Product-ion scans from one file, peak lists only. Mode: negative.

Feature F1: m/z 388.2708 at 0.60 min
#mz;rel_int
362.2376;100
79.9584;4
106.9811;4
59.0136;3
61.9898;2
124.0066;2
150.0216;2

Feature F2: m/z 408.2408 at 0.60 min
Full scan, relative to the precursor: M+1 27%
#mz;rel_int
388.2500;100
79.9572;87
106.9797;51
124.0082;35

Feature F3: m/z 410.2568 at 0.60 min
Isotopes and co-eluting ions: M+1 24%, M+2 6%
#mz;rel_int
408.2185;100
79.9572;34
106.9811;23
124.0051;20

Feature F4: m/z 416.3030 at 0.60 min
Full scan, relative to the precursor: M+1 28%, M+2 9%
#mz;rel_int
410.2340;100
61.9865;5
59.0136;3

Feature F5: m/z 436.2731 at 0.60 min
#mz;rel_int
416.2818;100
59.0136;36
79.9547;18
351.2150;12
61.9887;8

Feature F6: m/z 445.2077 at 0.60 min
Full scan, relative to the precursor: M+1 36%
#mz;rel_int
59.0136;100
436.2538;8

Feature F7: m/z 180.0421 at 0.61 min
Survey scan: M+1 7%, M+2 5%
#mz;rel_int
79.9584;100
96.9611;3
61.9875;2
106.9854;2

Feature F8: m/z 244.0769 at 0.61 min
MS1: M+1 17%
#mz;rel_int
136.0752;100
79.9559;27
80.9656;18
106.9811;15
171.0087;7
94.0702;5
121.0526;4
122.0302;2

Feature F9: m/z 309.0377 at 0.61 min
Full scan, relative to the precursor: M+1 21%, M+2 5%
#mz;rel_int
245.0584;100
96.9570;3
79.9571;3

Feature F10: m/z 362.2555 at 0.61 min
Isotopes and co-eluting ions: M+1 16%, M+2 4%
#mz;rel_int
79.9571;100
106.9811;90
124.0050;68

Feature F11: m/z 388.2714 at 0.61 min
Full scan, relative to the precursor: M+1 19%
#mz;rel_int
362.2373;100
79.9559;4
106.9811;3

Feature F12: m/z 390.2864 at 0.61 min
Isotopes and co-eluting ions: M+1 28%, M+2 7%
#mz;rel_int
388.2498;100
80.9656;9
79.9571;8
106.9782;6
124.0050;4

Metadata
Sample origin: Haliotis discus hannai
MS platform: ABI Sciex 5600 TripleTOF
Run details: acclimation: 30 °C for 62 days; material: hepatopancreas; method: negative ion mode, HILIC; treatment: 31 °C acute heat for 3 hours; chromatography: HILIC; Acquity UPLC BEH Amide (100 x 2.1mm, 1.7µm); heat exposure: group H exposure to 31°C for 3hours
Dataset: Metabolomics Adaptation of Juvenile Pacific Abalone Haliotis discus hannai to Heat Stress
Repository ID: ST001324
